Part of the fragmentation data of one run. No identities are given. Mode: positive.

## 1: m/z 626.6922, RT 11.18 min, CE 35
  290.8705:3
  520.5644:3
  542.5966:100

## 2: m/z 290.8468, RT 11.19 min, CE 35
  122.9176:3
  206.9442:100

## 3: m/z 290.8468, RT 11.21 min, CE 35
  122.9288:2
  206.8344:100

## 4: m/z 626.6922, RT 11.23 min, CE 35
  457.9739:8
  520.5209:7
  540.0231:5
  541.0425:3
  541.9960:48
  542.6780:100
  543.3138:2
  566.8616:2
  579.9104:17
  581.0441:4

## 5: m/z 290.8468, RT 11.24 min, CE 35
  122.9085:3
  206.8382:100

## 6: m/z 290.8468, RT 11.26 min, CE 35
  122.9935:2
  206.8077:100

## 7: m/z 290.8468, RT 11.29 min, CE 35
  122.9844:3
  206.8292:100

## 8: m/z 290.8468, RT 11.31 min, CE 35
  122.9219:3
  206.8302:100

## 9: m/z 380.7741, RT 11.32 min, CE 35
  212.9325:11
  296.7549:100
  334.7665:39

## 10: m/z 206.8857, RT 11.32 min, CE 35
  122.8424:100

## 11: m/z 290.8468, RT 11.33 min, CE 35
  122.9173:2
  206.8004:100

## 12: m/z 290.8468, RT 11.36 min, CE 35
  122.8386:2
  206.9105:100

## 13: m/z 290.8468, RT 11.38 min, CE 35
  122.9095:2
  206.8261:100

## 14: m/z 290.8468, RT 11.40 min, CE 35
  122.8872:3
  206.8093:100

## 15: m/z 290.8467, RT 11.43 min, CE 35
  122.8411:2
  206.8304:100

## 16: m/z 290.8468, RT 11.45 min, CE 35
  122.8832:3
  206.8228:100

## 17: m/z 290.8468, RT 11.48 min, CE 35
  122.8541:3
  198.8636:1
  206.7885:100

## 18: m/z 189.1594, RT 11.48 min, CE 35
  59.9844:20
  83.9745:8
  130.0173:100

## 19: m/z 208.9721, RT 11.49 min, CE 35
  122.8864:6
  124.8066:12
  191.0054:61
  191.9263:100

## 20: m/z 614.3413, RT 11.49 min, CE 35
  442.8961:15
  444.0264:44
  481.9420:11
  508.7930:12
  529.8676:100
  530.6480:11
  539.2172:12
  567.8099:13
  596.6713:10
  597.7428:10

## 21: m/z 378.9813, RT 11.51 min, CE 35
  208.9212:100
  362.0890:1

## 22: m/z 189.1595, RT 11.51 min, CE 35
  59.9899:21
  83.9779:8
  130.0020:100

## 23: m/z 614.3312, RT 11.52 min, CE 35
  444.0930:62
  498.2064:46
  508.9550:33
  530.1303:34
  539.9780:38
  548.0927:60
  552.9119:60
  558.8681:43
  596.0563:100
  597.9016:33

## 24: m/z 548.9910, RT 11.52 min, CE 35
  208.9330:6
  297.3666:2
  368.7928:2
  379.0250:100
  412.1597:6
  412.9682:2
  416.1968:6
  417.0289:2
  531.0615:5
  532.0070:3

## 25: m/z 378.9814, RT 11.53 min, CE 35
  208.9204:100
  361.1026:3
  362.1208:1

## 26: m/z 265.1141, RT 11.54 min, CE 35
  110.1032:1
  122.0770:100
  126.1053:1
  133.0686:28
  143.9614:58
  156.0669:5
  219.0322:1

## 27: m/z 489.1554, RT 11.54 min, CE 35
  204.8954:18
  312.0180:100
  313.0877:87
  357.0705:92
  358.1074:51
  391.1423:45
  429.8618:15
  470.3349:15
  471.1258:84
  472.1711:37

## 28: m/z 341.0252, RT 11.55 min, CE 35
  178.9209:8
  208.9555:100
  213.0067:23
  241.0016:18
  280.0572:10
  285.0666:23
  297.0841:11
  322.2115:21
  323.0508:77
  324.1163:61

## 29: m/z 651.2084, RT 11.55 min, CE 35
  321.0725:73
  324.9426:54
  339.0677:73
  471.0587:14
  473.8642:10
  517.8712:21
  518.8584:100
  577.1478:11
  610.8216:13
  632.9681:23

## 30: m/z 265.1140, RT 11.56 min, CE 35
  80.9780:1
  121.9949:100
  126.0560:1
  133.0759:38
  143.9871:51
  156.0201:5
  234.9840:2

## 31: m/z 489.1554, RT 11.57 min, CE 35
  312.0370:100
  313.0752:29
  357.0146:77
  358.1627:7
  374.2243:4
  391.0766:9
  418.1066:3
  470.2263:3
  471.1570:32
  472.1937:8

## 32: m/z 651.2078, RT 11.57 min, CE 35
  321.0119:100
  324.9617:29
  339.2112:53
  356.6530:21
  457.1501:30
  504.5707:27
  518.6747:72
  519.3226:40
  553.2381:24
  632.8193:23

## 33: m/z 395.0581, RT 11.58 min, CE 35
  133.0945:3
  208.9814:4
  223.0919:5
  225.0484:2
  233.0880:4
  248.0188:11
  261.2213:2
  266.1385:14
  290.1258:4
  377.1577:100

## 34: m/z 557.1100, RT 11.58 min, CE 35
  363.1960:36
  394.9578:1
  422.8915:1
  423.9843:1
  497.1419:3
  539.2194:100

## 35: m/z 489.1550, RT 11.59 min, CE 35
  312.0853:72
  313.2184:74
  343.1819:46
  356.0886:18
  357.1451:100
  358.0442:24
  374.2030:21
  390.9619:13
  471.2757:56
  472.3141:22

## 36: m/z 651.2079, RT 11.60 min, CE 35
  271.1925:15
  321.0989:56
  325.0338:18
  338.8636:17
  428.1151:17
  473.9482:43
  518.9883:100
  519.9067:16
  608.2112:16
  633.0181:60

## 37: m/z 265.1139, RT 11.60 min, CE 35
  81.0201:1
  121.9991:100
  125.9783:2
  133.0643:8
  143.9780:55
  156.0026:6

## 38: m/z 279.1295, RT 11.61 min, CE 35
  113.9813:4
  132.0746:10
  147.1022:92
  149.0088:11
  204.9046:27
  213.1362:5
  215.2246:13
  233.0921:9
  234.2379:5
  261.2893:100

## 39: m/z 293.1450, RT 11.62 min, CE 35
  130.0335:6
  147.0683:100
  231.0834:2
  263.1176:2
  275.1478:6

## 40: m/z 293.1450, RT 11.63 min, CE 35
  130.0127:7
  147.0083:100
  263.1074:2
  275.0992:5

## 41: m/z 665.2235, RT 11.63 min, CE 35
  309.1006:26
  457.1479:44
  473.2863:16
  475.2395:18
  499.5960:30
  509.2682:45
  518.1379:15
  519.1877:100
  533.1506:96
  647.0405:29

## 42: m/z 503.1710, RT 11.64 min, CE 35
  147.0435:32
  306.2189:24
  357.3078:31
  370.8447:21
  430.1753:20
  467.1984:67
  485.1421:100

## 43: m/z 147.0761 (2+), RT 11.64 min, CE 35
  101.0676:1
  129.9986:100

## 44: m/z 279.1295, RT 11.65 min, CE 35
  130.1232:8
  132.0642:11
  150.0640:11
  152.9554:11
  205.0614:30
  232.9692:21
  235.1579:13
  250.2803:11
  261.0966:100
  262.2255:9

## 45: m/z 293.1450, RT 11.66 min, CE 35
  129.9865:7
  147.0078:100
  275.2197:2

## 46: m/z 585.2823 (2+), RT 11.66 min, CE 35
  451.1398:28
  484.0273:28
  513.2032:100

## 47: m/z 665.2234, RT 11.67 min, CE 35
  308.1112:36
  388.8408:18
  459.1815:19
  499.2614:20
  501.0765:81
  514.3615:42
  519.1636:100
  591.3133:18
  647.1304:50

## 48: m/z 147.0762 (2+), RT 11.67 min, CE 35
  101.0465:2
  129.9427:100

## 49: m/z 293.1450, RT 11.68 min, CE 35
  130.1519:9
  131.9764:10
  147.1150:100
  148.0165:42
  164.1345:3
  233.0891:4
  250.0345:3
  266.0107:5
  275.2509:20
  276.1211:12

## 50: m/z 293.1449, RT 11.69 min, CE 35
  129.9901:6
  146.9816:100

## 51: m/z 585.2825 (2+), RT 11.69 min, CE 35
  362.4348:54
  433.2133:100
  567.2048:25

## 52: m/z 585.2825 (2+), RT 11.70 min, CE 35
  526.7627:50
  556.5971:100

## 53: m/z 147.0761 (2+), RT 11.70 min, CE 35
  100.9547:1
  129.9719:100

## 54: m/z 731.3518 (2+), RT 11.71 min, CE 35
  266.0717:100

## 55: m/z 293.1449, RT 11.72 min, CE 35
  130.0071:7
  146.9929:100

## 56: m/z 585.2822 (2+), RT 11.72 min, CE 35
  556.9011:100

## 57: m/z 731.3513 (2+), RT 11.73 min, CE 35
  567.0991:100
  595.3210:56
  633.4169:44
  654.3235:24
  687.2429:52
  1190.2883:91

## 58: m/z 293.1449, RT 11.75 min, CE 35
  130.0005:8
  147.0037:100

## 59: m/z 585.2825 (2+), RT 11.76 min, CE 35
  323.3448:29
  359.4824:44
  539.2233:100

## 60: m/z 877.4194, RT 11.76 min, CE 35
  819.4484:100

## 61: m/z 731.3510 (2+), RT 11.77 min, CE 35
  509.8903:27
  1195.7252:100
  1310.7164:88

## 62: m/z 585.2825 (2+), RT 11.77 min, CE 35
  305.5137:100
  556.3224:82

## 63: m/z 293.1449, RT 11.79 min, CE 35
  129.9898:6
  146.9780:100

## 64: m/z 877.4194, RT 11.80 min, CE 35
  816.5596:100

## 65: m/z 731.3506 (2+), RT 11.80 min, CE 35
  309.6780:18
  803.5128:100
  895.9793:14

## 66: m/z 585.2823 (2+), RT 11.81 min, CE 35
  292.8233:69
  470.3134:100

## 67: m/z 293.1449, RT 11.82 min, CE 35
  130.0661:6
  147.0009:100

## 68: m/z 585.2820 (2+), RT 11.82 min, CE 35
  422.5454:26
  446.8948:28
  525.6149:100

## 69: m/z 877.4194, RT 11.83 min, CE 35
  877.0480:100

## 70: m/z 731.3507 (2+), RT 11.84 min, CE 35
  501.2239:17
  1166.2885:100
  1177.8987:8
  1180.7891:15
  1207.5125:62

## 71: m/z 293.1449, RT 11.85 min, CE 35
  130.0587:6
  147.0160:100

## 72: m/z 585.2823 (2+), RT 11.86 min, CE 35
  1118.8884:100

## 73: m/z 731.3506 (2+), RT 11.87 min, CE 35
  1168.5111:36
  1353.1814:100

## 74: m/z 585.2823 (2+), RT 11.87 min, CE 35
  549.0848:100

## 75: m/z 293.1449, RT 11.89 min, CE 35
  130.0064:6
  147.0128:100

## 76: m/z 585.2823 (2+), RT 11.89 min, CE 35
  423.5303:95
  439.1923:63
  568.3309:100

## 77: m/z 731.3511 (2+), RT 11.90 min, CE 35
  1169.6768:100

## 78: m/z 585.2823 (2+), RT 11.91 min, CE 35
  439.3793:46
  492.1367:82
  549.7239:100
  567.6833:43

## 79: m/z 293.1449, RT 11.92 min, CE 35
  130.0349:7
  147.0475:100

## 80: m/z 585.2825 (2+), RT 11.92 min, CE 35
  315.4186:69
  341.2224:79
  439.0500:100

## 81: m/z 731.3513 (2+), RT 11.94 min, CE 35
  585.0360:19
  595.4214:100

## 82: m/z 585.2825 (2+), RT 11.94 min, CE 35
  345.3417:100
  439.1172:74

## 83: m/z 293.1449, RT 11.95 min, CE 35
  129.9744:6
  146.9897:100

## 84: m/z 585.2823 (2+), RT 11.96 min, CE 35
  227.9227:100
  244.5356:88
  333.1203:95
  381.2444:78
  422.4863:77
  541.2870:54

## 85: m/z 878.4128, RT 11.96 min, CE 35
  633.4493:100

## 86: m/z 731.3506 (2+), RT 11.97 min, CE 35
  595.2081:19
  713.1523:100
  1133.6111:41

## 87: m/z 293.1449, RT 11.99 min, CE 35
  129.9863:6
  146.9849:100

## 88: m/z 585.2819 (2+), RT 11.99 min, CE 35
  332.8076:15
  469.1628:33
  566.9001:100

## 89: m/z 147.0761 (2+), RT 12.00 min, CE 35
  101.0819:2
  129.9917:100

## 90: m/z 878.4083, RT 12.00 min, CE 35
  554.2648:100
  780.5788:29
  812.9343:84

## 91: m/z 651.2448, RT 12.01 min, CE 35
  551.8466:100

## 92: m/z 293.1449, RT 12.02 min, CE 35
  129.9589:6
  146.9937:100

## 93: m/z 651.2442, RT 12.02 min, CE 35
  237.0543:52
  606.1315:78
  633.1029:100

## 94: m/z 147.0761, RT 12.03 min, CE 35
  101.0695:2
  129.9758:100

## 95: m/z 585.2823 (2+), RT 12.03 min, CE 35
  323.2293:46
  375.0539:64
  411.4813:46
  438.1512:100
  487.3414:33
  507.1677:27
  513.1730:40
  568.2087:56

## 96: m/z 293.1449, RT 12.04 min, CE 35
  130.0352:10
  147.0691:90
  148.0836:100
  160.1073:4
  174.1718:4
  203.8511:7
  250.2141:4
  257.9309:5
  274.9924:4
  275.9791:26

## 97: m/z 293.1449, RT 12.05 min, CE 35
  129.9370:9
  146.9504:100
  202.1684:1
  275.2563:2

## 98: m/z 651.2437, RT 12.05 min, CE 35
  461.1076:12
  485.6526:100
  489.1621:80
  504.0296:20
  605.2169:57
  633.3995:93

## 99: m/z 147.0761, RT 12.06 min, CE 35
  100.9635:2
  129.9647:100

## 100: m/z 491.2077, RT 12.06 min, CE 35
  146.9398:100
  148.0673:63
  344.1136:60
  345.1263:62
  361.1110:23
  362.3094:61
  377.7852:16
  380.2633:16
  419.2182:25
  473.0211:22

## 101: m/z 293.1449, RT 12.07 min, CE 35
  130.0796:16
  147.0482:100
  148.0926:62
  160.1562:8
  171.0102:4
  203.1900:6
  228.1507:5
  233.9444:5
  275.2407:8
  276.0987:27

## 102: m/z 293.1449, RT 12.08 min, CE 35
  130.0246:5
  146.9522:100
  160.0978:3
  202.0643:30
  203.1105:2
  227.1436:1
  258.1720:1
  275.1508:3
  276.0996:1

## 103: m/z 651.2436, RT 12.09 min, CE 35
  285.7101:8
  399.0156:9
  409.4781:17
  415.9816:8
  489.3332:13
  504.1815:18
  505.1998:100
  553.1041:25
  562.1980:13
  632.4296:8

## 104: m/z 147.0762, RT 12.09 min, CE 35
  101.0191:2
  129.9772:100

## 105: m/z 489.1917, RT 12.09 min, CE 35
  146.9717:29
  148.0266:100
  149.0390:16
  344.0651:31
  360.0663:12
  361.2271:40
  362.1237:33
  379.0884:13
  393.0445:13
  419.1564:13

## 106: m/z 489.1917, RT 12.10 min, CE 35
  146.9702:18
  147.9550:100
  149.0922:4
  164.7939:2
  183.1559:11
  302.0388:1
  344.8410:9
  345.9940:36
  362.1595:3
  474.1077:2

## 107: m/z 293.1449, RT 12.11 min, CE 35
  130.0570:5
  147.0977:63
  160.0622:6
  196.9839:2
  202.0433:100
  265.2044:1
  275.3261:5

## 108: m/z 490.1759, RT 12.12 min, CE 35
  148.0604:100
  183.9691:2
  264.1199:3
  265.2556:1
  360.1019:33
  361.2161:14
  378.0962:32
  379.0687:13
  471.8101:1

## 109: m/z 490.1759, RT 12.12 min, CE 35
  147.0141:13
  147.9781:100
  149.0121:9
  183.1044:9
  344.2257:1
  345.0715:3
  346.1569:14
  380.1746:1

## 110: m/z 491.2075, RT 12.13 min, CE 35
  148.1117:100
  149.1677:30
  344.1934:15
  360.2173:28
  361.1989:20
  362.2060:11
  378.2817:20
  379.1050:33
  380.1567:22
  473.0215:13

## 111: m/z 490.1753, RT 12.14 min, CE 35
  148.0613:100
  184.0728:3
  246.1140:1
  264.1127:6
  360.0930:72
  361.2030:18
  378.0887:73
  379.1869:13
  472.3159:2

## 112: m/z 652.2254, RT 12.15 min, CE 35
  258.7817:10
  271.2068:9
  288.8466:35
  306.3412:7
  324.9301:100
  343.1052:5
  486.7492:30
  504.2234:12
  504.9503:17
  634.2364:14

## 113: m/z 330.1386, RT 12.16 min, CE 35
  102.0629:5
  130.0124:11
  135.9142:2
  147.9557:100
  175.1690:2
  210.1889:3
  239.1054:5
  268.0687:3
  286.1881:5
  312.1723:38

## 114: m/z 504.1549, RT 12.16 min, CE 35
  147.9568:100
  269.2029:1
  282.1208:1
  341.1227:2
  357.1219:18
  398.8715:1
  444.0926:1
  468.1884:1

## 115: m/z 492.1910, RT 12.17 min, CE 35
  147.0482:4
  148.0026:100
  149.1176:3
  165.0288:1
  183.0415:8
  344.9816:4
  346.0899:1

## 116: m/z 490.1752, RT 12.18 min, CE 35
  147.9820:100
  184.1467:2
  264.2010:10
  296.0894:2
  296.8541:1
  343.2378:2
  360.1424:77
  361.2203:11
  378.1059:71
  379.1689:12

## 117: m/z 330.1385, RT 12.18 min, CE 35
  129.9550:3
  147.9716:100
  183.1269:5
  187.2216:5
  225.7901:4
  239.1037:27
  263.8408:3
  268.2952:7
  283.2371:3
  312.2211:48

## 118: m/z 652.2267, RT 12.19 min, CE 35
  271.1291:15
  288.8480:34
  310.1947:11
  325.1171:100
  343.0562:20
  486.4347:10
  487.1086:26
  489.8383:29
  504.6608:16
  505.2932:13

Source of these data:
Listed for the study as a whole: Petroselinum crispum, blank sample
Acquired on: LTQ-FT (Thermo Fisher Scientific)
Run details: cultivar: Paramount; organism: Petroselinum crispum; tissue: root; treatment: cultivation shelf grown
Title: LC-MS analysis of parsley
